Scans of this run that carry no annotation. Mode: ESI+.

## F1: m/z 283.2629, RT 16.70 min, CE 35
'265.165': 100.0
'247.242': 45.4
'135.124': 20.6
'149.146': 16.4
'109.059': 15.4
'266.868': 10.5
'123.109': 9.4
'163.144': 8.4
'151.141': 6.7
'97.092': 6.3
'169.028': 5.7
'107.059': 5.2
'137.149': 4.8
'165.094': 4.8
'93.082': 3.4
'237.099': 2.9
'125.162': 2.7
'155.147': 2.4

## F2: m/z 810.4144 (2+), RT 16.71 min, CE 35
'736.580': 100.0
'680.520': 33.1
'679.797': 27.7
'1164.515': 18.9
'788.116': 15.6
'737.550': 15.1
'801.740': 12.8
'666.049': 12.6
'1165.524': 10.9
'723.073': 10.3
'722.296': 7.7
'1221.578': 7.6
'1065.447': 6.9
'793.175': 5.9
'1222.555': 5.6
'1066.566': 4.9
'994.356': 4.8
'794.158': 4.2

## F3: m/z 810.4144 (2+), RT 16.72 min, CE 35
'736.322': 100.0
'680.004': 91.9
'736.963': 75.0
'801.770': 46.1
'737.569': 33.9
'1164.481': 32.3
'788.102': 27.9
'1165.467': 22.3
'680.983': 16.3
'802.437': 14.1
'723.143': 13.5
'666.588': 12.9
'1221.533': 12.4
'1065.414': 11.4
'793.244': 10.7
'665.748': 10.7
'722.313': 10.4
'1066.391': 9.7

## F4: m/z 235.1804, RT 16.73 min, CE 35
'86.059': 100.0
'166.090': 22.2
'87.071': 5.6
'151.059': 3.6
'221.075': 3.6
'167.148': 2.7
'219.037': 1.8
'179.132': 1.2

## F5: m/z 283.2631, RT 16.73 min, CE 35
'265.168': 100.0
'247.206': 49.2
'109.075': 17.7
'149.127': 17.5
'267.013': 11.2
'121.156': 10.5
'165.096': 8.5
'177.157': 8.1
'123.075': 7.0
'137.116': 6.3
'151.130': 5.8
'168.992': 5.5
'97.103': 5.4
'191.226': 5.3
'111.126': 5.1
'93.073': 4.7
'237.115': 4.6
'107.087': 4.3

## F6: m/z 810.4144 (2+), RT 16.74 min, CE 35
'736.607': 100.0
'680.562': 29.1
'679.785': 28.3
'1164.468': 18.7
'737.616': 17.0
'722.650': 14.5
'801.828': 13.8
'1165.520': 11.5
'666.073': 10.7
'788.621': 8.9
'787.797': 8.0
'1221.502': 7.9
'1065.585': 7.3
'1222.634': 5.8
'793.218': 4.8
'994.432': 4.5
'1066.496': 4.3
'793.977': 4.1

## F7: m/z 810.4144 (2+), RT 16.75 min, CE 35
'736.415': 100.0
'737.151': 96.0
'680.055': 76.5
'801.839': 43.5
'1164.509': 31.8
'788.084': 25.7
'666.056': 19.7
'722.568': 19.6
'1165.520': 19.5
'680.936': 13.8
'802.492': 12.9
'1065.391': 11.8
'793.615': 10.7
'1221.540': 9.3
'1222.586': 7.3
'1066.459': 7.2
'1166.489': 7.1
'994.420': 6.2

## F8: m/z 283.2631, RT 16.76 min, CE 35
'265.162': 100.0
'247.248': 50.5
'95.098': 24.7
'135.051': 23.0
'109.087': 20.9
'163.182': 10.3
'267.059': 10.2
'121.109': 10.0
'123.093': 8.3
'177.095': 7.6
'151.157': 7.3
'165.131': 6.8
'137.114': 6.5
'97.094': 5.4
'107.109': 5.4
'169.215': 5.2
'191.247': 5.1
'111.046': 3.5

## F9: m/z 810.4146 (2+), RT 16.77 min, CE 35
'736.355': 100.0
'737.144': 100.0
'680.092': 84.2
'1164.488': 30.5
'722.644': 23.4
'801.781': 22.1
'666.110': 20.9
'681.089': 19.7
'1165.489': 17.7
'787.840': 16.2
'788.583': 15.5
'1065.473': 12.9
'1221.551': 12.1
'793.231': 9.6
'1066.499': 7.8
'1222.503': 7.0
'994.396': 6.6
'1166.470': 6.6

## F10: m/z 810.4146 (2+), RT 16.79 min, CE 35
'736.583': 100.0
'680.017': 55.4
'801.908': 35.0
'737.596': 27.9
'1164.494': 20.9
'681.128': 12.5
'1165.546': 12.3
'787.843': 11.6
'788.579': 10.4
'1065.480': 9.4
'666.638': 8.9
'723.079': 7.8
'665.872': 7.5
'1221.440': 7.2
'722.340': 6.9
'793.741': 6.1
'1222.562': 5.5
'1166.521': 5.0

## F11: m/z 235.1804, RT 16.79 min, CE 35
'86.065': 100.0
'166.079': 24.9
'221.003': 5.0
'151.158': 3.9
'219.111': 2.8
'167.161': 1.9
'217.063': 1.3

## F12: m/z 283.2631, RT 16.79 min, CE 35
'265.151': 100.0
'95.072': 22.4
'109.064': 17.6
'149.148': 16.4
'163.189': 11.1
'121.102': 10.9
'123.159': 10.5
'267.056': 7.5
'177.162': 7.4
'169.153': 5.9
'151.122': 5.8
'107.064': 5.3
'111.056': 4.7
'191.205': 4.6
'155.065': 4.2
'241.160': 3.7
'237.111': 2.9
'85.110': 2.7

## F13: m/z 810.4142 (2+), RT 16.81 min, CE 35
'736.381': 100.0
'737.046': 96.1
'680.065': 82.9
'1164.388': 32.2
'722.665': 24.6
'788.143': 24.6
'666.028': 23.2
'1165.476': 22.7
'801.763': 22.5
'681.049': 19.1
'1065.443': 16.5
'1221.481': 12.8
'793.766': 11.6
'1222.671': 9.6
'727.843': 9.0
'1066.418': 8.7
'737.985': 7.4
'994.379': 6.8

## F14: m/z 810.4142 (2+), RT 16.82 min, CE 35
'737.063': 100.0
'736.340': 95.8
'680.071': 81.6
'801.754': 44.0
'1164.429': 29.2
'788.540': 23.6
'1165.437': 18.1
'666.116': 17.6
'802.468': 16.5
'723.076': 14.4
'1065.333': 13.0
'680.903': 11.7
'1221.494': 11.0
'787.840': 10.8
'722.389': 10.5
'738.033': 7.4
'994.341': 7.2
'1222.541': 6.7

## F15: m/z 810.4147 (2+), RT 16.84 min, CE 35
'736.563': 100.0
'679.827': 29.5
'680.625': 26.9
'1164.488': 17.6
'801.846': 15.7
'737.557': 14.8
'1165.478': 11.1
'787.864': 9.7
'788.654': 9.6
'1065.423': 9.2
'722.414': 7.9
'1221.504': 7.3
'666.613': 7.0
'723.198': 6.8
'665.870': 6.8
'1222.494': 5.2
'794.137': 4.3
'1066.450': 4.1

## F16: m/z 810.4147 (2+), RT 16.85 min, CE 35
'736.582': 100.0
'680.602': 34.5
'801.794': 28.0
'679.777': 26.5
'737.565': 19.8
'1164.506': 16.7
'666.170': 12.2
'1165.511': 11.1
'787.835': 10.3
'788.648': 10.0
'723.132': 9.0
'1065.425': 8.8
'1221.552': 6.8
'722.313': 6.8
'802.608': 6.4
'1166.507': 4.8
'1222.507': 4.8
'793.644': 4.6

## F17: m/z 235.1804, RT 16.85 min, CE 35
'86.065': 100.0
'166.101': 23.1
'87.037': 6.4
'220.990': 5.7
'151.047': 3.0
'219.109': 3.0
'167.190': 2.4

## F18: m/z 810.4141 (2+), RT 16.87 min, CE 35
'737.014': 100.0
'736.313': 86.8
'680.482': 49.1
'679.837': 47.4
'1164.478': 30.7
'801.729': 22.3
'722.758': 22.2
'666.049': 21.5
'1165.560': 16.8
'1065.429': 15.9
'787.754': 13.2
'1221.489': 13.0
'788.498': 12.8
'793.130': 9.5
'1222.552': 8.3
'681.466': 7.3
'728.090': 6.9
'737.979': 6.9

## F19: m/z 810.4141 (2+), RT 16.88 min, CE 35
'736.400': 100.0
'737.059': 96.7
'679.809': 52.5
'802.066': 51.9
'680.531': 46.4
'1164.437': 33.6
'788.007': 20.0
'1165.495': 19.4
'666.032': 18.6
'722.593': 18.6
'1065.447': 15.1
'1221.505': 10.9
'738.040': 9.4
'793.624': 8.8
'801.449': 8.5
'1166.619': 8.0
'1066.478': 7.8
'994.418': 7.6

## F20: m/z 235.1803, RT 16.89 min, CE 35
'86.043': 100.0
'166.124': 22.9
'87.035': 6.1
'221.035': 4.4
'151.062': 3.7
'167.129': 2.0
'219.071': 1.7
'217.154': 1.3
'179.151': 1.3

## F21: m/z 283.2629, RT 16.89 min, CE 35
'265.154': 100.0
'247.240': 50.0
'95.086': 23.0
'109.126': 21.1
'163.157': 11.8
'121.083': 11.2
'267.150': 10.1
'123.132': 9.0
'151.125': 7.2
'137.093': 7.1
'169.072': 6.9
'177.161': 5.6
'97.039': 5.2
'191.169': 5.0
'107.009': 4.6
'155.131': 4.4
'241.070': 4.2
'237.067': 3.9

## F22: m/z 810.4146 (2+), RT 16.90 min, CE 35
'736.586': 100.0
'680.531': 29.3
'679.774': 26.4
'1164.423': 17.2
'737.549': 15.8
'801.739': 13.8
'1165.498': 13.6
'788.586': 9.9
'666.525': 8.2
'723.130': 7.9
'1065.460': 7.9
'722.345': 7.6
'787.807': 6.9
'665.770': 6.7
'793.049': 6.4
'1222.467': 5.4
'1221.547': 5.4
'727.786': 4.1

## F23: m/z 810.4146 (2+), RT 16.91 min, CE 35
'736.620': 100.0
'680.514': 26.2
'679.761': 24.5
'802.212': 24.3
'1164.425': 17.6
'737.399': 16.8
'788.068': 14.9
'1165.478': 12.8
'722.575': 11.6
'666.154': 10.8
'801.584': 10.7
'1221.493': 7.7
'1065.488': 6.8
'738.128': 5.3
'1222.566': 4.8
'793.563': 4.4
'789.023': 4.2
'723.487': 4.1

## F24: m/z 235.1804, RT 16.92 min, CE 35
'86.051': 100.0
'166.045': 24.6
'221.080': 4.2
'151.124': 3.8
'167.173': 2.6
'219.210': 2.4
'179.191': 1.2
'217.055': 1.0

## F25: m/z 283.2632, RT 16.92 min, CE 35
'265.188': 100.0
'247.307': 50.6
'135.152': 24.7
'95.045': 22.4
'149.192': 15.7
'121.111': 10.3
'267.112': 9.9
'151.094': 7.7
'177.079': 7.7
'163.150': 7.5
'97.056': 6.5
'237.132': 5.8
'137.116': 5.0
'169.173': 4.8
'165.073': 4.7
'93.048': 4.4
'107.057': 4.4
'134.180': 4.3

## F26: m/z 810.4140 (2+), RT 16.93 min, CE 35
'736.585': 100.0
'680.490': 29.4
'679.797': 25.1
'1164.471': 19.9
'737.547': 16.1
'788.085': 14.7
'801.768': 13.8
'1165.469': 12.0
'1065.481': 8.5
'1221.489': 7.8
'665.815': 7.7
'666.557': 6.7
'722.347': 6.4
'793.648': 6.2
'723.035': 6.1
'727.721': 5.7
'1222.553': 5.5
'1066.392': 4.3

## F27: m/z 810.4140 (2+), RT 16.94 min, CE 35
'737.056': 100.0
'736.411': 97.1
'680.082': 82.4
'802.059': 44.3
'1164.451': 31.2
'788.130': 27.0
'1165.521': 20.6
'666.101': 20.5
'722.702': 19.0
'681.162': 16.4
'1221.528': 12.0
'1065.407': 11.6
'793.236': 10.3
'738.057': 9.8
'994.408': 8.0
'1222.504': 7.7
'801.410': 7.6
'1066.454': 6.1

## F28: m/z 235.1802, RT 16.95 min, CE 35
'86.042': 100.0
'166.096': 22.1
'151.045': 3.8
'220.943': 3.5
'219.041': 2.3
'167.097': 2.2

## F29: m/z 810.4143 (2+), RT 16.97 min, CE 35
'736.604': 100.0
'680.094': 51.2
'1164.494': 18.1
'737.561': 16.3
'788.103': 14.3
'722.638': 12.2
'666.110': 12.0
'1165.549': 11.4
'802.045': 11.1
'681.127': 8.8
'1221.514': 7.0
'1065.441': 6.8
'1222.589': 5.6
'788.975': 4.1
'1066.418': 3.6
'994.370': 3.5
'792.952': 3.4
'801.353': 3.3

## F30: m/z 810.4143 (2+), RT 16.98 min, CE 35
'737.049': 100.0
'736.362': 99.8
'680.535': 57.2
'679.830': 50.2
'801.738': 45.5
'1164.423': 33.1
'788.107': 29.2
'666.076': 24.7
'1165.546': 23.9
'1221.505': 15.7
'723.057': 15.1
'1065.479': 14.9
'802.446': 14.4
'738.014': 14.0
'722.431': 13.2
'788.939': 11.4
'994.465': 9.9
'793.016': 9.6

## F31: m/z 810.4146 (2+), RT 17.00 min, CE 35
'736.342': 100.0
'737.118': 96.8
'680.094': 86.0
'788.058': 31.7
'1164.424': 30.9
'666.093': 26.6
'801.708': 23.4
'1165.493': 18.3
'681.120': 15.8
'723.147': 14.5
'1065.417': 13.7
'1221.529': 13.2
'722.418': 12.3
'1222.578': 8.5
'793.703': 8.3
'1066.428': 7.6
'994.479': 7.3
'727.656': 6.2

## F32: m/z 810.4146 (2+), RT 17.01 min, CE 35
'737.159': 100.0
'736.384': 92.9
'679.857': 45.7
'680.583': 44.9
'802.064': 40.7
'1164.459': 30.3
'788.144': 27.4
'722.736': 20.9
'1165.485': 17.6
'1221.459': 13.1
'793.456': 12.7
'1065.429': 12.3
'666.554': 12.1
'665.910': 9.6
'1222.549': 7.8
'1066.472': 7.5
'1166.494': 6.6
'801.380': 6.3

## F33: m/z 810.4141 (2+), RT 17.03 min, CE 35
'736.614': 100.0
'680.113': 58.0
'737.611': 20.2
'1164.484': 19.0
'801.865': 18.7
'788.066': 14.4
'666.100': 13.6
'1165.536': 13.0
'723.160': 11.4
'681.089': 9.0
'1221.409': 7.5
'722.416': 6.7
'1065.448': 6.1
'1222.522': 5.9
'793.193': 5.9
'1166.638': 5.3
'789.153': 4.2
'994.411': 4.1

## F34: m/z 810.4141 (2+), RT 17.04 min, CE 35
'736.595': 100.0
'801.952': 34.5
'680.574': 26.6
'679.875': 25.4
'1164.490': 20.7
'737.587': 17.7
'722.603': 12.2
'1165.541': 11.1
'666.117': 11.0
'788.605': 9.9
'1065.448': 8.6
'1221.478': 7.7
'787.805': 6.2
'793.535': 5.6
'1222.491': 5.0
'1166.502': 4.2
'727.645': 4.2
'994.400': 4.0

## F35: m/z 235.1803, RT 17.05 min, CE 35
'86.087': 100.0
'166.058': 22.9
'87.085': 7.0
'221.033': 4.8
'151.046': 4.3
'167.197': 2.5
'219.126': 2.3
'195.041': 1.4
'179.027': 1.3

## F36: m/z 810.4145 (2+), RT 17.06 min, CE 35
'736.611': 100.0
'680.026': 41.1
'1164.588': 17.9
'801.742': 15.8
'737.573': 13.9
'788.063': 13.2
'666.072': 12.2
'680.954': 11.5
'1165.505': 9.9
'1065.390': 8.5
'722.394': 6.6
'793.257': 5.6
'723.194': 5.3
'1222.524': 5.3
'789.032': 4.9
'1066.567': 4.8
'1221.602': 4.3
'728.021': 4.1

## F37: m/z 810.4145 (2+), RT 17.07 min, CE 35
'736.385': 100.0
'737.064': 90.4
'680.047': 81.1
'801.932': 56.4
'1164.426': 33.9
'788.047': 27.3
'722.558': 22.3
'1165.487': 19.5
'680.943': 14.0
'666.565': 13.0
'665.838': 12.6
'1065.420': 11.8
'1222.528': 10.8
'738.056': 10.0
'793.175': 9.7
'1221.492': 9.4
'1066.392': 6.8
'1166.547': 6.7

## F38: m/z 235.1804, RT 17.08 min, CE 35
'86.049': 100.0
'166.038': 24.0
'87.090': 5.5
'221.021': 4.3
'151.037': 3.5
'219.133': 2.5
'167.194': 2.4

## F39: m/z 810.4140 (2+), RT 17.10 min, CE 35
'736.588': 100.0
'680.561': 27.5
'679.779': 21.6
'1164.532': 19.3
'801.693': 15.1
'788.044': 15.1
'737.461': 11.7
'1165.495': 9.6
'722.379': 7.7
'666.537': 7.4
'1065.376': 6.7
'1221.539': 6.7
'665.866': 6.4
'1066.467': 5.4
'723.049': 5.3
'1222.540': 5.1
'1166.455': 4.9
'793.119': 4.3

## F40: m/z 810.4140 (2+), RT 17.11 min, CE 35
'736.339': 100.0
'736.946': 59.8
'801.926': 58.6
'679.781': 50.2
'680.514': 47.2
'1164.426': 31.6
'737.568': 28.7
'722.604': 21.6
'1165.507': 21.4
'788.634': 17.7
'666.557': 16.8
'1221.586': 14.1
'787.862': 13.6
'665.783': 13.3
'1065.417': 12.6
'1066.568': 8.6
'1222.521': 7.7
'793.187': 7.6

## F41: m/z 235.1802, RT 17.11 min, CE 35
'86.067': 100.0
'166.068': 25.2
'87.067': 5.3
'220.997': 5.0
'151.048': 3.8
'219.065': 2.3
'167.156': 2.1
'179.124': 1.3
'194.995': 1.3
'217.153': 1.1

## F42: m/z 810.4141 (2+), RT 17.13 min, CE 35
'737.123': 100.0
'736.373': 99.1
'680.093': 84.9
'1164.448': 28.5
'666.059': 23.2
'788.057': 22.3
'1165.578': 21.1
'801.749': 20.5
'681.036': 17.1
'1221.496': 12.3
'722.433': 12.1
'1065.470': 11.0
'723.148': 10.9
'793.056': 10.3
'1222.550': 9.3
'1066.503': 8.5
'994.400': 7.8
'794.056': 7.3

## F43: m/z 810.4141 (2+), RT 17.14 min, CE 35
'737.009': 100.0
'736.342': 76.8
'680.052': 74.8
'802.170': 40.4
'1164.464': 28.2
'788.100': 26.5
'722.672': 21.3
'1165.490': 17.7
'681.042': 16.8
'665.862': 13.5
'737.975': 12.6
'1065.483': 11.6
'1221.560': 11.2
'801.413': 9.1
'1222.604': 8.9
'789.078': 8.7
'1066.551': 8.1
'666.704': 8.0

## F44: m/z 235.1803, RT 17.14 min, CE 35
'86.067': 100.0
'166.034': 22.8
'87.078': 6.5
'221.014': 4.6
'151.035': 3.3
'219.030': 2.1
'167.051': 1.9
'217.092': 1.0

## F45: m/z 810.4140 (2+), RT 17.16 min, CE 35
'736.276': 100.0
'737.026': 98.5
'680.043': 83.7
'1164.419': 34.4
'666.040': 24.0
'680.992': 22.2
'1165.511': 20.4
'801.766': 20.3
'722.577': 20.0
'787.785': 16.2
'788.603': 15.3
'1065.427': 15.0
'1221.478': 13.3
'1222.499': 10.5
'793.115': 9.4
'738.050': 8.8
'994.434': 8.6
'794.034': 7.7

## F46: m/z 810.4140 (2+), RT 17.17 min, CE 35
'737.067': 100.0
'736.327': 82.3
'679.875': 47.2
'802.070': 44.7
'680.580': 36.0
'1164.494': 26.9
'788.126': 21.9
'1165.510': 16.5
'722.616': 14.3
'666.023': 13.0
'1221.521': 11.6
'1065.498': 11.2
'801.384': 9.5
'793.832': 8.7
'789.037': 7.3
'1222.621': 7.2
'1066.479': 6.9
'1166.468': 6.1

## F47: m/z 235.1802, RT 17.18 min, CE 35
'86.050': 100.0
'166.083': 25.5
'87.115': 7.3
'221.097': 4.2
'151.157': 3.6
'219.269': 2.5
'167.098': 2.0

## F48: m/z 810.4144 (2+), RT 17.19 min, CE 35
'736.581': 100.0
'680.577': 32.1
'679.806': 28.1
'737.569': 17.8
'1164.455': 16.8
'722.586': 14.2
'666.114': 13.6
'801.740': 12.9
'1165.531': 12.3
'787.837': 10.4
'1065.471': 8.4
'788.565': 7.7
'1221.486': 6.9
'793.579': 5.4
'1222.520': 5.3
'727.681': 4.5
'1066.491': 4.2
'723.585': 4.0

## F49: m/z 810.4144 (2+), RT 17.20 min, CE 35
'736.611': 100.0
'802.068': 28.9
'680.537': 26.5
'679.763': 26.2
'1164.409': 17.7
'737.586': 16.1
'788.128': 13.5
'1165.437': 10.5
'665.826': 7.5
'722.375': 6.8
'1065.411': 6.8
'1221.528': 6.6
'666.625': 5.5
'723.195': 5.4
'1066.445': 5.2
'793.525': 4.4
'994.447': 4.0
'801.434': 3.8

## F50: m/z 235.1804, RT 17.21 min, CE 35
'86.061': 100.0
'166.077': 24.6
'87.091': 6.2
'220.989': 4.5
'151.090': 3.6
'219.083': 2.6
'167.170': 2.5
'179.153': 1.1
'217.156': 1.0

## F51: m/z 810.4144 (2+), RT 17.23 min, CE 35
'736.324': 100.0
'737.125': 96.0
'680.543': 51.0
'679.774': 47.3
'1164.512': 35.6
'666.136': 23.4
'801.721': 22.1
'1165.549': 18.6
'1065.456': 14.5
'787.880': 13.4
'723.128': 13.0
'788.540': 12.6
'722.432': 12.4
'793.230': 10.7
'1221.520': 10.4
'1222.595': 9.3
'1066.457': 8.1
'1166.477': 7.7

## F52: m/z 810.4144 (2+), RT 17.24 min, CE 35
'736.615': 100.0
'802.061': 30.3
'679.863': 25.4
'680.555': 24.6
'737.564': 17.2
'1164.469': 15.7
'666.092': 14.1
'1165.485': 13.7
'723.038': 9.5
'788.614': 9.5
'787.881': 8.4
'1065.439': 7.8
'1222.573': 7.0
'1221.517': 6.7
'722.381': 6.3
'1066.500': 5.3
'801.434': 5.0
'793.076': 4.5

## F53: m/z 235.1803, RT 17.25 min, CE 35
'166.187': 100.0
'86.064': 55.1
'87.048': 22.2
'151.019': 12.4
'221.216': 2.9

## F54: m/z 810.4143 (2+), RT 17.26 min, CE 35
'736.322': 100.0
'737.118': 93.5
'680.057': 72.6
'1164.429': 30.8
'722.734': 27.1
'788.093': 22.6
'801.688': 22.3
'666.036': 19.6
'1165.498': 18.8
'681.044': 17.9
'1065.448': 14.1
'1221.439': 12.4
'793.553': 10.7
'1222.525': 8.9
'1166.546': 8.5
'788.959': 7.2
'1066.425': 7.0
'994.518': 6.3

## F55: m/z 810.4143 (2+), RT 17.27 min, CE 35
'736.585': 100.0
'679.874': 29.4
'680.555': 28.3
'802.166': 28.2
'737.493': 22.5
'1164.481': 19.8
'788.113': 16.4
'1165.485': 12.4
'666.044': 11.6
'1065.391': 8.6
'801.511': 7.5
'723.062': 7.1
'1221.542': 6.8
'793.198': 6.0
'789.043': 5.5
'1222.482': 5.3
'994.489': 4.8
'1066.464': 4.4

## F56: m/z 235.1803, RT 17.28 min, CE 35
'166.038': 100.0
'86.075': 63.4
'87.096': 20.7
'151.095': 12.5
'221.221': 2.8

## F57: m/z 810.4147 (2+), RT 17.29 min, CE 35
'736.406': 100.0
'737.057': 87.0
'680.067': 80.1
'1164.442': 31.1
'801.784': 23.5
'722.623': 20.5
'1165.483': 18.3
'787.833': 17.8
'788.571': 16.2
'681.098': 15.2
'666.679': 13.4
'665.859': 12.8
'1065.471': 12.0
'1221.359': 10.4
'793.568': 9.7
'1222.524': 8.5
'994.452': 7.9
'1066.472': 7.7

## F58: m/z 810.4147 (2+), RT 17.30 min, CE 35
'737.103': 100.0
'736.353': 94.1
'680.524': 51.1
'801.847': 47.6
'679.814': 47.2
'1164.450': 30.2
'788.058': 26.3
'666.146': 21.4
'1165.482': 19.7
'722.676': 18.9
'1065.469': 14.3
'802.495': 12.0
'1221.452': 9.8
'1222.566': 9.2
'723.581': 8.9
'792.921': 5.7
'1066.433': 5.6
'994.428': 5.5

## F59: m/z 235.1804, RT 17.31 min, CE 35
'86.083': 100.0
'166.083': 28.6
'87.099': 6.4
'221.033': 4.2
'151.005': 4.0
'219.006': 3.1
'179.102': 1.5

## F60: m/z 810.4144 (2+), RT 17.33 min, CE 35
'736.399': 100.0
'737.041': 80.3
'679.893': 44.3
'680.541': 39.8
'1164.554': 25.2
'788.134': 20.6
'801.774': 20.4
'722.697': 19.4
'666.075': 18.8
'1165.528': 16.3
'1065.419': 11.5
'1221.542': 10.4
'1222.589': 9.8
'1066.508': 6.7
'738.028': 6.6
'789.093': 6.3
'793.143': 6.1
'681.491': 5.3

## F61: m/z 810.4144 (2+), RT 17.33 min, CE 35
'737.138': 100.0
'736.341': 93.7
'680.058': 76.3
'801.824': 38.8
'1164.462': 28.4
'1165.486': 17.5
'681.024': 15.6
'788.546': 14.7
'787.907': 14.0
'1065.400': 13.5
'802.516': 12.8
'723.108': 12.6
'666.547': 11.5
'665.902': 10.8
'1221.495': 10.7
'722.354': 10.7
'1222.552': 9.5
'793.606': 9.4

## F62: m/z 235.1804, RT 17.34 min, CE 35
'86.064': 100.0
'166.100': 27.0
'87.114': 6.0
'221.083': 4.5
'151.043': 3.5
'167.145': 2.7
'219.146': 2.4
'179.119': 1.2
'217.127': 1.0

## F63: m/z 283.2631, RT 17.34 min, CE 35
'265.167': 100.0
'133.066': 97.5
'177.113': 85.2
'135.100': 22.6
'95.054': 22.2
'195.114': 18.6
'239.118': 18.3
'149.117': 16.3
'121.073': 9.4
'123.073': 8.9
'267.087': 7.6
'163.145': 7.2
'165.175': 6.9
'151.091': 6.9
'221.116': 6.7
'134.149': 6.3
'169.159': 5.7
'97.052': 5.6

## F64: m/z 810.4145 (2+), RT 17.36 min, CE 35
'737.123': 100.0
'736.380': 99.4
'680.070': 84.2
'1164.471': 33.3
'788.097': 28.2
'722.726': 25.9
'666.076': 22.5
'1165.571': 20.0
'802.052': 19.0
'681.136': 15.2
'1065.473': 14.0
'1221.463': 11.5
'793.261': 8.8
'1222.492': 8.6
'1066.412': 7.8
'801.418': 7.7
'994.480': 6.5
'793.908': 6.5

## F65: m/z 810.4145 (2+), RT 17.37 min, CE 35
'737.056': 100.0
'736.314': 79.0
'680.110': 75.5
'801.792': 42.0
'1164.479': 29.4
'722.645': 21.9
'666.046': 18.8
'788.478': 16.9
'681.132': 15.4
'1165.542': 14.6
'1065.439': 12.7
'787.742': 11.8
'802.632': 10.8
'1222.576': 8.8
'1066.468': 8.1
'1221.473': 8.1
'1166.512': 6.5
'666.918': 6.4

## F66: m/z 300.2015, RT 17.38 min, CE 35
'283.124': 100.0
'282.165': 3.0
'255.054': 1.3

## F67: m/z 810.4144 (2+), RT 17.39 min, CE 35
'736.308': 100.0
'736.915': 80.6
'679.840': 58.6
'680.542': 43.4
'1164.489': 34.6
'737.558': 34.6
'666.039': 25.2
'801.717': 22.9
'1165.519': 20.4
'788.599': 20.0
'1221.487': 15.8
'787.782': 15.3
'723.125': 15.1
'1065.427': 14.7
'722.382': 13.9
'1222.570': 11.8
'1066.382': 7.5
'994.426': 7.3

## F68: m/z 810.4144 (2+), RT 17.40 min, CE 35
'737.037': 100.0
'736.421': 99.2
'801.991': 57.9
'679.836': 50.8
'680.462': 31.4
'788.120': 31.0
'1164.626': 30.5
'666.119': 22.3
'1165.567': 17.7
'681.103': 17.1
'723.127': 15.2
'1065.511': 13.8
'738.020': 11.7
'722.383': 11.6
'1221.504': 11.2
'1222.546': 10.9
'789.108': 8.4
'793.252': 8.0

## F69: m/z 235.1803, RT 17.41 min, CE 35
'86.061': 100.0
'166.156': 25.5
'87.082': 7.2
'220.968': 4.2
'151.031': 4.1
'167.084': 2.4
'219.183': 1.7
'217.068': 1.4
'179.117': 1.0

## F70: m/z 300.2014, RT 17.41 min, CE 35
'283.165': 100.0
'255.106': 1.9
'259.097': 1.3
'269.136': 1.3

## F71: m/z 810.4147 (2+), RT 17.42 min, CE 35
'736.360': 100.0
'737.048': 96.0
'680.236': 91.8
'1164.481': 39.3
'788.115': 23.7
'1165.540': 21.7
'666.064': 21.2
'802.162': 20.1
'1065.401': 15.7
'722.433': 15.1
'1221.489': 14.7
'793.258': 13.4
'738.043': 11.0
'1222.533': 10.8
'801.517': 10.3
'666.985': 9.8
'723.260': 9.0
'789.022': 8.0

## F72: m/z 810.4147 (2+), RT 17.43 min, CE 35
'736.611': 100.0
'802.040': 30.6
'680.534': 30.3
'679.822': 24.3
'737.637': 20.9
'1164.423': 19.2
'788.088': 16.6
'722.619': 11.5
'1165.458': 10.5
'1065.550': 7.3
'1221.489': 6.8
'665.868': 6.5
'666.638': 5.9
'994.477': 5.8
'801.398': 5.2
'793.184': 4.9
'723.558': 4.7
'788.989': 4.6

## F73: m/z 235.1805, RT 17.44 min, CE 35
'86.081': 100.0
'166.102': 24.3
'87.094': 5.6
'150.996': 4.8
'221.022': 4.2
'219.031': 2.7
'167.090': 1.8
'217.071': 1.2
'179.123': 1.1

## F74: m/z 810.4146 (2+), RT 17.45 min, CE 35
'736.598': 100.0
'680.025': 47.3
'1164.463': 17.7
'737.567': 14.2
'801.863': 13.6
'788.027': 13.0
'681.136': 11.8
'1165.462': 11.1
'665.852': 8.3
'1221.577': 8.1
'723.078': 6.9
'722.407': 6.4
'1065.453': 6.2
'666.640': 5.9
'793.011': 5.5
'1222.489': 4.7
'1066.460': 4.3
'994.380': 4.2

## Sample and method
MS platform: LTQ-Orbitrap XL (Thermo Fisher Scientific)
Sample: blank or medium control
Project: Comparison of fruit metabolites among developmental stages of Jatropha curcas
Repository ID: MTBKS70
